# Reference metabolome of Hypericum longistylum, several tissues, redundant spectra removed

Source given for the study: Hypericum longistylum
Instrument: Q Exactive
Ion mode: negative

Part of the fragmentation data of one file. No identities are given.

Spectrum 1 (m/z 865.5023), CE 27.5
high (above 50% of base peak): m/z 80.965,865.502
mid (10-50%): m/z 79.957,94.981,164.987,225.007
low (below 10%): m/z 71.014,78.986,85.030,87.009,101.025,106.981,122.976,125.025,134.976,148.992,152.987,206.997

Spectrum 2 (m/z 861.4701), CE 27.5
high (above 50% of base peak): m/z 79.957,80.965,861.471
mid (10-50%): m/z 94.981,164.986,225.008
low (below 10%): m/z 71.014,78.986,85.030,87.009,106.981,122.976,125.025,127.040,134.976,136.991,148.992,152.987,206.997,283.049,341.054,425.147,537.273,735.400,763.399,764.400

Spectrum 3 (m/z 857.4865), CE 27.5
high (above 50% of base peak): m/z 245.043,481.257
mid (10-50%): m/z 78.959,116.929,152.996,171.007,253.217,482.261

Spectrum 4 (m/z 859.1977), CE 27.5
high (above 50% of base peak): m/z 301.035,477.068
mid (10-50%): m/z 151.004,178.999
low (below 10%): m/z 65.003,71.014,107.014,109.030,121.030,163.004,245.045,255.030,302.039,478.071

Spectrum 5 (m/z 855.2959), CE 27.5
high (above 50% of base peak): m/z 243.124,405.177
mid (10-50%): m/z 151.004,181.124,183.103,449.109
low (below 10%): m/z 107.014,125.025,139.113,199.134,225.114,242.022,244.127,285.041,303.051,405.083,406.180

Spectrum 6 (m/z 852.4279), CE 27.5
high (above 50% of base peak): m/z 61.988

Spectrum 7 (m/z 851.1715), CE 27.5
high (above 50% of base peak): m/z 272.032,301.035,403.067
mid (10-50%): m/z 258.017,271.025,273.038,299.020,300.028,404.071,447.094
low (below 10%): m/z 227.035,243.030,259.023,302.039,331.046

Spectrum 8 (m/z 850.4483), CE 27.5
high (above 50% of base peak): m/z 61.988

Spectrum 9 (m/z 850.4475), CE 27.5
high (above 50% of base peak): m/z 61.988

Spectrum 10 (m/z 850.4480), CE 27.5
high (above 50% of base peak): m/z 61.988

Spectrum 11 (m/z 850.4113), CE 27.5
high (above 50% of base peak): m/z 61.988

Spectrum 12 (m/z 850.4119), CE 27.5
high (above 50% of base peak): m/z 61.988

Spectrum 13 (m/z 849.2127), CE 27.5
high (above 50% of base peak): m/z 301.035,477.067
mid (10-50%): m/z 151.004,178.999
low (below 10%): m/z 65.003,71.014,107.014,109.030,121.030,163.004,165.092,245.046,255.030,299.020,302.039,371.135,478.071

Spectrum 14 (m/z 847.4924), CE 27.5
high (above 50% of base peak): m/z 80.965,847.491
mid (10-50%): m/z 71.014,79.957,94.981,164.986,225.007
low (below 10%): m/z 61.988,78.986,85.030,87.009,101.025,106.981,122.976,125.025,134.976,148.992,152.987,206.997

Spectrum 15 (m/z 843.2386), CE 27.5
high (above 50% of base peak): m/z 300.028,447.093
mid (10-50%): m/z 247.097,255.030,271.025,275.092,301.035,395.135,448.097
low (below 10%): m/z 151.004,178.999,204.043,243.030,272.029,302.039,396.139

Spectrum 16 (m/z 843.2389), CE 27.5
high (above 50% of base peak): m/z 300.028,447.093
mid (10-50%): m/z 255.030,271.025,275.092,301.035,395.135,448.097
low (below 10%): m/z 151.004,178.999,218.059,243.030,247.097

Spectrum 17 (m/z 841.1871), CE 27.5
high (above 50% of base peak): m/z 285.040,405.083
mid (10-50%): m/z 257.045,315.051,406.086
low (below 10%): m/z 213.056,243.030,255.030,256.037,269.046,286.044,288.027,297.040

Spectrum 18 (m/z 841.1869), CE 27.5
high (above 50% of base peak): m/z 301.035,391.067
mid (10-50%): m/z 271.025,273.040,331.046
low (below 10%): m/z 258.017,259.024,272.031,285.040,302.039,392.070

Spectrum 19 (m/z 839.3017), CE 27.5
high (above 50% of base peak): m/z 261.040
mid (10-50%): m/z 175.040,199.040,243.030,435.093
low (below 10%): m/z 151.004,173.061,177.019,217.051,262.044,375.072,436.097

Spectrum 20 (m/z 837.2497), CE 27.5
high (above 50% of base peak): m/z 301.035,391.067
mid (10-50%): m/z 258.017,259.024,271.025,331.046,392.070,445.172
low (below 10%): m/z 239.129,272.032,273.040,283.119,285.041,302.039,313.035,332.050

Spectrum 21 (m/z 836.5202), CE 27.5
high (above 50% of base peak): m/z 61.988

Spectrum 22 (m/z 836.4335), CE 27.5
high (above 50% of base peak): m/z 61.988

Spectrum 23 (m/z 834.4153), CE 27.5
high (above 50% of base peak): m/z 61.988

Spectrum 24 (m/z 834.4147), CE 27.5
high (above 50% of base peak): m/z 61.988

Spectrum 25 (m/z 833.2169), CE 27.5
high (above 50% of base peak): m/z 300.028,447.093
mid (10-50%): m/z 255.030,271.025,301.035,448.097
low (below 10%): m/z 151.004,178.999,243.030,302.039

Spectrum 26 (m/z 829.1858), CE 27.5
high (above 50% of base peak): m/z 301.035,421.078
mid (10-50%): m/z 258.017,259.024,271.024,273.040,331.046,422.081
low (below 10%): m/z 272.032,285.040,289.071,302.039,313.036,332.049

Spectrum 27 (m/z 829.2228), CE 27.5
high (above 50% of base peak): m/z 300.028,433.078
mid (10-50%): m/z 247.098,255.030,271.025,275.092,301.035,395.135,434.081
low (below 10%): m/z 151.004,178.999,217.050,218.058,243.030,302.039,396.137

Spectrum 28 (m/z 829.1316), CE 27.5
high (above 50% of base peak): m/z 351.018
mid (10-50%): m/z 151.004
low (below 10%): m/z 107.014,119.050,203.974,218.961,230.961,271.061,352.021

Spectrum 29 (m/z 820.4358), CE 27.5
high (above 50% of base peak): m/z 61.988

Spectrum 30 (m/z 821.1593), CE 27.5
high (above 50% of base peak): m/z 301.035
mid (10-50%): m/z 107.014,121.030,151.004,178.999
low (below 10%): m/z 63.024,65.003,83.014,243.030,261.040,302.039

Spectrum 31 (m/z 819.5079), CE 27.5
high (above 50% of base peak): m/z 235.098,375.218,443.280
mid (10-50%): m/z 236.104,444.284
low (below 10%): m/z 125.061,137.097,151.040,180.043,221.082,249.113,376.221

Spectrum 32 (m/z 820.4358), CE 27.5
high (above 50% of base peak): m/z 61.988

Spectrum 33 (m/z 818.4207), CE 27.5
high (above 50% of base peak): m/z 61.988

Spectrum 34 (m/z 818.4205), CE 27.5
high (above 50% of base peak): m/z 61.988

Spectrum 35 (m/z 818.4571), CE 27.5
high (above 50% of base peak): m/z 61.988

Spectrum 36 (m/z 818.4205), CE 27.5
high (above 50% of base peak): m/z 61.988

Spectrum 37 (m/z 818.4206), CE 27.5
high (above 50% of base peak): m/z 61.988

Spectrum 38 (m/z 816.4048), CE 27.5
high (above 50% of base peak): m/z 61.988

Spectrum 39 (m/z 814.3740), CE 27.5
high (above 50% of base peak): m/z 61.988

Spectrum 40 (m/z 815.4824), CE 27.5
high (above 50% of base peak): m/z 209.118,277.217
mid (10-50%): m/z 227.129
low (below 10%): m/z 59.014,71.014,78.959,83.050,210.122,235.082,253.093,278.221,445.208,797.410

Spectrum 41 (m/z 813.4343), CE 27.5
high (above 50% of base peak): m/z 80.965,709.386
mid (10-50%): m/z 79.957,94.981,164.986,225.008,710.389,813.434
low (below 10%): m/z 71.014,78.986,85.030,87.009,101.025,106.981,122.976,125.025,134.976,148.992,152.987,206.997,453.144,795.423

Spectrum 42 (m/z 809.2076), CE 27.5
high (above 50% of base peak): m/z 345.109
mid (10-50%): m/z 132.046,165.043,257.130,346.113
low (below 10%): m/z 124.077,133.054,134.062,209.033,214.124,215.119,283.109,301.119

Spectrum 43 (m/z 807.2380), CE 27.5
high (above 50% of base peak): m/z 165.092,371.136
low (below 10%): m/z 121.030,121.103,123.082,166.096,191.071,249.062,371.097,372.139

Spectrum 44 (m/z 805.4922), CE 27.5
high (above 50% of base peak): m/z 221.082,375.218,429.265
mid (10-50%): m/z 222.089,235.098,361.202,430.268,443.281
low (below 10%): m/z 111.045,137.097,151.040,180.043,207.067,236.104,376.221,444.284

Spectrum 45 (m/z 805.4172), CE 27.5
high (above 50% of base peak): m/z 391.213
mid (10-50%): m/z 197.082,373.202,392.216,805.416
low (below 10%): m/z 85.030,125.061,153.092,248.105,265.144,331.191

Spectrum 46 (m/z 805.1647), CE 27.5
high (above 50% of base peak): m/z 285.040
mid (10-50%): m/z 133.030
low (below 10%): m/z 151.004,286.044

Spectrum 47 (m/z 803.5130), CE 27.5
high (above 50% of base peak): m/z 235.098,359.223,443.280
mid (10-50%): m/z 236.104,444.284
low (below 10%): m/z 125.061,151.040,180.043,221.082,247.097,249.113,360.226

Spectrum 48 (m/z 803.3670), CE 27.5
high (above 50% of base peak): m/z 322.142,475.270
mid (10-50%): m/z 476.273
low (below 10%): m/z 168.043,209.045,211.134,321.135,323.146,327.087

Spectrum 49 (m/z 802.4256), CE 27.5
high (above 50% of base peak): m/z 61.988

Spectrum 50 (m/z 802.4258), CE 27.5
high (above 50% of base peak): m/z 61.988

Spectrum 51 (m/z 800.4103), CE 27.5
high (above 50% of base peak): m/z 61.988
